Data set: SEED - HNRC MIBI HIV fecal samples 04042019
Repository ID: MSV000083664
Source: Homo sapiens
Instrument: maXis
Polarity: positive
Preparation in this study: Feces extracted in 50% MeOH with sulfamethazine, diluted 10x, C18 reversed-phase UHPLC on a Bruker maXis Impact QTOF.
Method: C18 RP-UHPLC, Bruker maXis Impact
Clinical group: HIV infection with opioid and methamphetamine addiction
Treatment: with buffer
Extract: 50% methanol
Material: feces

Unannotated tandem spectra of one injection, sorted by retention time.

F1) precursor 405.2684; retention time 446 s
strong (>30%): 151.0767
medium (5-30%): 405.2656 191.1090 152.0793
weak (<5%): 293.1368 205.1243 177.0899 149.1343 123.0809 95.0876

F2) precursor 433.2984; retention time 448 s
strong (>30%): 433.2967
medium (5-30%): 431.2821 373.2754 221.1183 151.0775

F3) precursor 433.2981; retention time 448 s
strong (>30%): 433.2975
medium (5-30%): 403.2828 151.0777
weak (<5%): 431.2817 271.2097

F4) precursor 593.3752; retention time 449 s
strong (>30%): 593.3749
weak (<5%): 277.2179

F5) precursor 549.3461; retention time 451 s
strong (>30%): 549.3479
medium (5-30%): 433.2967
weak (<5%): 315.1474 244.0945 200.1029 133.0869

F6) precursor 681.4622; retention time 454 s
strong (>30%): 681.4626
weak (<5%): 287.1493 243.1273 210.1203 199.0947 177.1133 166.0935 144.0757 133.0876 89.0591

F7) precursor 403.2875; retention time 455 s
strong (>30%): 403.2846 401.2712 128.9586

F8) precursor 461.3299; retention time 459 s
strong (>30%): 461.3297
medium (5-30%): 405.2679 375.2234 171.0670 142.0619 112.0512
weak (<5%): 406.2713 404.2596 155.0695 83.0125

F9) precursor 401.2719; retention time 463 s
strong (>30%): 401.2721
medium (5-30%): 125.0231 113.0617
weak (<5%): 375.2250 299.2385 133.1035 121.1035 121.0644 105.0720 98.9755

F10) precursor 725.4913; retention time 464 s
strong (>30%): 725.4911
weak (<5%): 723.5315 722.5410 401.2713 177.1165 133.0884

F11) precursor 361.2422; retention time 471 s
strong (>30%): 361.2410
medium (5-30%): 149.1348 135.1179 123.1185 121.1034 109.1032 107.0857 95.0869 93.0718 81.0707

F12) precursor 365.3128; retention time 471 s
strong (>30%): 147.1203 135.1193 133.1024 121.1031 109.1022 107.0870 95.0871 93.0726 81.0712 79.0561

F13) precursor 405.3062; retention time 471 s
strong (>30%): 405.3047
weak (<5%): 403.2786 293.1484 98.0328

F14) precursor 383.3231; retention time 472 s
strong (>30%): 147.1193 135.1193 133.1027 121.1039 109.1043 107.0872 95.0870 93.0712 81.0715 79.0550

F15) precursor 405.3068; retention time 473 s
strong (>30%): 405.3054
medium (5-30%): 403.2784 338.2190 337.2157 319.2020

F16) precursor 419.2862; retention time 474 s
strong (>30%): 419.2857 417.3042
medium (5-30%): 359.2617 337.2066 307.1154

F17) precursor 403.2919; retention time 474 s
strong (>30%): 403.2919
medium (5-30%): 401.2744 337.2138 319.2055
weak (<5%): 202.8488 189.1268

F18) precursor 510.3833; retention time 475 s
strong (>30%): 370.3635 369.3606 161.1362 147.1199 142.0294
medium (5-30%): 203.1842 175.1514 149.1363 135.1200 109.1037

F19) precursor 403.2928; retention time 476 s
strong (>30%): 403.2930
weak (<5%): 401.2741 360.2352 344.2707 343.2670 319.2010 128.9578 125.0257 81.0732

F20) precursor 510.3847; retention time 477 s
strong (>30%): 370.3633 369.3611 161.1359 147.1190 142.0300
medium (5-30%): 215.1861 175.1518 135.1191 123.1197 109.1032

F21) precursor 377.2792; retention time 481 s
strong (>30%): 377.2785
medium (5-30%): 159.1225 145.1062 135.1237 125.0242 113.0639 91.0565
weak (<5%): 285.2652 105.0720 95.0527

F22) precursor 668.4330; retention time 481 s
strong (>30%): 668.4327
medium (5-30%): 133.0901 89.0627
weak (<5%): 665.9233 624.9094 569.3476 377.2765 177.1188 166.0960 117.0949

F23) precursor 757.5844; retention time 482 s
strong (>30%): 403.2958 377.2792
medium (5-30%): 404.2993 378.2835
weak (<5%): 405.3023 379.2856 125.0247

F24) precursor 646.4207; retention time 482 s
strong (>30%): 646.4203
weak (<5%): 643.4072 611.3768 403.3003 283.1443 188.1134 177.1177 175.1404 133.0898 89.0631

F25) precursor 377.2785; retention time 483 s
strong (>30%): 377.2774
medium (5-30%): 317.2573 145.1057 135.1208 133.1047 131.0874 125.0239 113.0631 95.0874 93.0737

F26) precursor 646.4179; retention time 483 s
strong (>30%): 646.4174
medium (5-30%): 177.1178 133.0884
weak (<5%): 644.4139 643.4124 403.2973 377.2841 89.0614

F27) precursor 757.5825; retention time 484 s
strong (>30%): 403.2939 377.2786
medium (5-30%): 404.2984 379.2811 378.2815 133.0893
weak (<5%): 755.4813 405.3012 117.0940 89.0607

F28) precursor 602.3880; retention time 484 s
strong (>30%): 602.3864
weak (<5%): 599.3862 331.1792 287.1508 239.1136 217.1056 177.1172 164.0134 133.0901 89.0637

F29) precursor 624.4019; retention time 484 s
strong (>30%): 622.0441
medium (5-30%): 624.4004 540.0204
weak (<5%): 558.0306 478.0002 476.0053 455.9974 415.9834 413.9880 393.9798

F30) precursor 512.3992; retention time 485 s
strong (>30%): 369.3615 142.0290
medium (5-30%): 257.2346 161.1370 147.1181 135.1189
weak (<5%): 370.3593 287.2769 215.1873 201.1681

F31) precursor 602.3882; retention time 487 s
strong (>30%): 602.3855
medium (5-30%): 89.0615
weak (<5%): 479.3116 450.3022 449.2951 133.0866

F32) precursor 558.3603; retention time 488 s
strong (>30%): 558.3594
weak (<5%): 556.3574 124.9392

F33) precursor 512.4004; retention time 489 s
strong (>30%): 142.0295
medium (5-30%): 369.3648 161.1364
weak (<5%): 370.3666 149.1352 147.1205 144.0370 121.0998 109.1024 95.0874

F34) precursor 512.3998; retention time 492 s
strong (>30%): 257.2537 142.0293
medium (5-30%): 369.3621 243.2185 239.2422 165.1691 123.1190 109.1036 95.0865 83.0894

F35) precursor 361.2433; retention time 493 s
strong (>30%): 361.2437
medium (5-30%): 249.1186
weak (<5%): 91.0575

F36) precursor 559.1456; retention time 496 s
strong (>30%): 559.1442
medium (5-30%): 556.3699 357.0776 301.2185 285.0172 225.0638 224.0659 223.0705
weak (<5%): 301.0672 283.0576

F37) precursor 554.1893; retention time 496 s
strong (>30%): 356.0780 355.0788 299.0712 285.0162 281.0580 267.0063 225.0506 223.0701
medium (5-30%): 357.0780 207.0371

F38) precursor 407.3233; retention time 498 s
strong (>30%): 405.2729
medium (5-30%): 407.3185 339.2287 321.2175
weak (<5%): 322.2197

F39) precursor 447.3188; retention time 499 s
strong (>30%): 447.3177
medium (5-30%): 387.2914 109.0478
weak (<5%): 380.2866 379.2921 362.1387 165.0959 140.0713

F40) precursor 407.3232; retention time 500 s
strong (>30%): 405.2716 339.2272
medium (5-30%): 407.3264 357.2362 340.2341 322.2243 321.2169 200.0423 107.0897
weak (<5%): 121.1053

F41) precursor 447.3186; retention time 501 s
strong (>30%): 447.3192
medium (5-30%): 387.2943 109.0478
weak (<5%): 388.2946 165.0929 149.0986 140.0679 110.0500

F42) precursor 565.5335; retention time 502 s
strong (>30%): 184.1732
medium (5-30%): 440.4682 366.3820 266.2615 265.2558 247.2475 185.1757 135.1198 127.1140 111.0828

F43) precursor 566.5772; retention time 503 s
strong (>30%): 566.5767 265.2598 184.1739
medium (5-30%): 366.3848 247.2488 185.1776 177.1658 135.1190 121.1040 83.0885

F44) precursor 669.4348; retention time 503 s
strong (>30%): 669.4346
medium (5-30%): 133.0898
weak (<5%): 429.3058 327.2355 311.2717 210.1177 188.1057 175.1363 146.0958 89.0610

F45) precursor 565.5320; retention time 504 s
strong (>30%): 266.2628 265.2587 247.2469 184.1746
medium (5-30%): 163.1521 149.1360 135.1193 121.1037 97.1032 95.0876

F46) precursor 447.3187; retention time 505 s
strong (>30%): 447.3130 109.0476
medium (5-30%): 236.0696 165.0946 121.0687

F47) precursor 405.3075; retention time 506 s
strong (>30%): 405.3062
medium (5-30%): 360.3322 340.2285 339.2279 322.2188 321.2137 293.1416

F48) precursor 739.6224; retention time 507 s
strong (>30%): 381.3064
medium (5-30%): 382.3105 177.1152 144.0798 133.0889 89.0612
weak (<5%): 393.3026 327.2350 210.1197 166.0927

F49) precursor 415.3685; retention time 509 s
strong (>30%): 151.0788
medium (5-30%): 192.1195 191.1118 177.0937 152.0804 123.0833 95.0865
weak (<5%): 255.2139 205.1253 135.0823

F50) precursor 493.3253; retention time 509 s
strong (>30%): 493.3258
weak (<5%): 243.1242

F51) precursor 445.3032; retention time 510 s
strong (>30%): 445.3017
medium (5-30%): 387.2930 385.2841 236.0695 165.0921 128.9571 109.0456
weak (<5%): 386.2834 187.1483 121.1015

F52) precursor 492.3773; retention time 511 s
strong (>30%): 492.3783 292.1935
medium (5-30%): 422.3445 421.3403 403.3266 293.1949 112.0389

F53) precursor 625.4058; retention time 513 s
strong (>30%): 622.0422
medium (5-30%): 625.4057 623.0449 540.0190 478.0008
weak (<5%): 558.0307 541.0208 476.0038 415.9818 393.9812

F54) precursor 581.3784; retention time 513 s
strong (>30%): 581.3782
weak (<5%): 397.3750 354.0879 198.1892

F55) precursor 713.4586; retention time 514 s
strong (>30%): 713.4653
medium (5-30%): 711.5344 711.4652 337.2466 188.1078 144.0814 133.0896 117.0915 89.0619
weak (<5%): 175.1370

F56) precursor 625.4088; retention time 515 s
strong (>30%): 622.0430
medium (5-30%): 625.4054 623.0460 540.0181
weak (<5%): 558.0289 541.0217 478.0003 476.0048 455.9992 393.9807

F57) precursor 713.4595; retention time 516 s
strong (>30%): 713.4582
medium (5-30%): 711.5312 175.1389 133.0888 117.0942 102.0691 89.0619
weak (<5%): 711.4599 692.3968 177.1166

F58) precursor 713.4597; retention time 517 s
strong (>30%): 713.4600
medium (5-30%): 711.5359 711.4557 166.0951 133.0885 124.0821 117.0926 89.0618
weak (<5%): 221.1411 146.0956

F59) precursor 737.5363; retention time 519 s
strong (>30%): 737.5347
medium (5-30%): 133.0901 89.0610
weak (<5%): 735.5051 177.1161 166.0933 117.0944 102.0692 80.9486 73.0305

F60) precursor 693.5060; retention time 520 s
strong (>30%): 693.5059
medium (5-30%): 691.4494 690.9402 690.4359 133.0907 117.0930
weak (<5%): 447.3168 235.8003 144.0816 89.0649

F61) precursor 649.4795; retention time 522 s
strong (>30%): 649.4794
medium (5-30%): 647.4180 646.9149 646.4085
weak (<5%): 645.9185 277.2237 269.2798 268.2828 265.1458 226.2555

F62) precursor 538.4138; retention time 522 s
strong (>30%): 398.3958 397.3907 147.1175 142.0302
medium (5-30%): 287.2795 282.2854 215.1859 184.8898 163.1525 135.1189

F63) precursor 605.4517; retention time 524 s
strong (>30%): 605.4534
medium (5-30%): 603.3911 602.8879 602.3853
weak (<5%): 603.8826 601.8901 177.0548 120.9679

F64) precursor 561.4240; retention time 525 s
strong (>30%): 561.4238
medium (5-30%): 559.5306 559.1443 164.0117 120.9685
weak (<5%): 558.8555

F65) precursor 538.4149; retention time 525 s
strong (>30%): 397.3909 142.0289
medium (5-30%): 398.3951 282.2867 257.2325 175.1522 161.1358 147.1184 121.1035 109.1027

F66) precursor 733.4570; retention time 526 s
strong (>30%): 733.4569
medium (5-30%): 415.3152 414.3082 233.1936 226.2614 177.1164 144.0778 133.0902 117.0952 89.0620

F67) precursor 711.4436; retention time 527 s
strong (>30%): 711.4435
medium (5-30%): 177.1171 133.0886 117.0941
weak (<5%): 709.4854 708.9633 277.2200 233.1920 166.0920 89.0622

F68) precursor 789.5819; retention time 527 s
strong (>30%): 789.5803
weak (<5%): 787.5709 415.2868 397.2826 358.2905 177.1124 133.0893 124.0832 117.0932 89.0620

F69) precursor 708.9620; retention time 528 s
strong (>30%): 681.4410 311.1887 277.2245 233.1951 210.1217 177.1156 175.1334 165.0940 133.0885 117.0920

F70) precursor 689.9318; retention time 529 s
strong (>30%): 689.9309
medium (5-30%): 357.2876
weak (<5%): 451.2361 407.2151 299.2700 277.2234 233.1954 124.0825 121.0666 117.0941

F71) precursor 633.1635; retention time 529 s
strong (>30%): 633.1635
medium (5-30%): 358.0738 357.0739 356.0784 355.0779 329.2520 287.0145 223.0675 73.0479
weak (<5%): 373.1066

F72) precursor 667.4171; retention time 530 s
strong (>30%): 667.4173
medium (5-30%): 524.5128 233.1940
weak (<5%): 665.4468 664.4504 525.5201 523.4890 277.2221 165.0929 133.0876

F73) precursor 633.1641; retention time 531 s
strong (>30%): 633.1631 357.0736
medium (5-30%): 630.8788 630.3763 373.1042 356.0812 355.0786 283.0546 225.0663 223.0686

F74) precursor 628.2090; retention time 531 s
strong (>30%): 626.4088 625.4063 355.0759
medium (5-30%): 357.0743 356.0739 299.0698 285.0166 281.0596 267.0032 223.0678

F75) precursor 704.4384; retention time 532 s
strong (>30%): 704.4370
medium (5-30%): 307.2893 306.2873 277.2208 233.1928
weak (<5%): 451.2364 407.2127 235.7973 188.1045 177.1127

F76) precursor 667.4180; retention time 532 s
strong (>30%): 667.4177 524.5143
medium (5-30%): 623.8926 525.5192 523.4850 312.2994 278.2242 277.2247 233.2009 133.0871

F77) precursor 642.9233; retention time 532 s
strong (>30%): 642.9279 640.4327 355.2743 343.2454 311.1943 278.2251 277.2213 277.1432 267.1619 233.1945

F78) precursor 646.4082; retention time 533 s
strong (>30%): 646.4052
medium (5-30%): 355.2688 333.2036 309.2631 277.2164 233.1956 184.8909 121.0621

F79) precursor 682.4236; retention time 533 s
strong (>30%): 682.4210
weak (<5%): 645.9064 644.4770 451.2502 407.2134 277.2162 233.1949 147.0837 121.0662 117.0935

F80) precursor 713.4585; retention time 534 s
strong (>30%): 713.4606
medium (5-30%): 682.4197 414.3103 117.0930
weak (<5%): 683.4276 682.9239 339.2749 233.1916 157.1275 133.0899

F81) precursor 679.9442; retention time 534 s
strong (>30%): 536.5150 456.2755 304.2068 277.2263 256.0780 165.0969 144.0792 89.0607

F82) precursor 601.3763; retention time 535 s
strong (>30%): 601.3766
weak (<5%): 407.2146 289.1789 277.2234 233.1931 164.0116 147.0840 128.9548 121.0669 120.9698

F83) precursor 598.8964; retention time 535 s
strong (>30%): 289.1767 233.1961 165.0952
medium (5-30%): 463.2740 333.2049 311.1939 277.2160 147.0845 120.9645

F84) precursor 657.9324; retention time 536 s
strong (>30%): 654.4178 522.4901 277.2262 233.1953 117.0942

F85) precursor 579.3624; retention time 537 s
strong (>30%): 579.3620
weak (<5%): 407.2249 333.2080 277.2257 233.1956 165.0922 133.0871 121.0699 119.0926

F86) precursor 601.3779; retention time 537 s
strong (>30%): 601.3768
medium (5-30%): 599.4367
weak (<5%): 233.1943 147.0814

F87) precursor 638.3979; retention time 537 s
strong (>30%): 638.3953
weak (<5%): 636.4207 636.1664 635.1655 599.4365 451.2434 407.2136 233.1902 165.0936 147.0823

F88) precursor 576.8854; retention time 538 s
strong (>30%): 233.1939 121.0664

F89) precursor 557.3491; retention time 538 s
strong (>30%): 557.3484
weak (<5%): 403.2465 233.1952 184.8910 164.0105

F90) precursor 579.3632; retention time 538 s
strong (>30%): 579.3611
medium (5-30%): 184.8933
weak (<5%): 89.0616

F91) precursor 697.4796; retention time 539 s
strong (>30%): 697.4809
medium (5-30%): 306.2845
weak (<5%): 694.5193 429.2889 184.8929 166.0918 157.1242 133.0908 117.0949 89.0620

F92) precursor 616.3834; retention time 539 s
strong (>30%): 616.3821
medium (5-30%): 558.0359 540.0142 478.0010 476.0034 455.9956 413.9835 393.9811 351.9694 233.1929

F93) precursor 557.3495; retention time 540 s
strong (>30%): 557.3508
weak (<5%): 355.0771 299.0722 184.8941

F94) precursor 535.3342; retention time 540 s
strong (>30%): 535.3346
medium (5-30%): 282.2846
weak (<5%): 397.3881 299.3100 283.2892 184.8915 177.0588 147.1191 142.0303 121.0682

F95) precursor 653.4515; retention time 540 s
strong (>30%): 653.4510
weak (<5%): 401.2543

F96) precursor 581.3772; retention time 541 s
strong (>30%): 581.3784
medium (5-30%): 579.3610
weak (<5%): 579.8649 80.9516

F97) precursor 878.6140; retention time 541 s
strong (>30%): 878.6166
medium (5-30%): 875.5912
weak (<5%): 874.5894 254.2136 177.1147 133.0874

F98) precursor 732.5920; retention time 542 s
strong (>30%): 415.3122 414.3083
medium (5-30%): 339.2751 321.2654 158.0837
weak (<5%): 416.3167 340.2775 304.1990 229.1636 215.1841

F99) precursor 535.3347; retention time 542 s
strong (>30%): 535.3346 496.3110 495.3105 142.0293
medium (5-30%): 355.0787 282.2837 281.3031 233.1966 175.1492 133.0863

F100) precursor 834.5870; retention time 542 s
strong (>30%): 834.5885
medium (5-30%): 313.2804
weak (<5%): 832.5840 777.5594 776.5562 672.5101 422.3315 280.2759 262.2590 255.2202
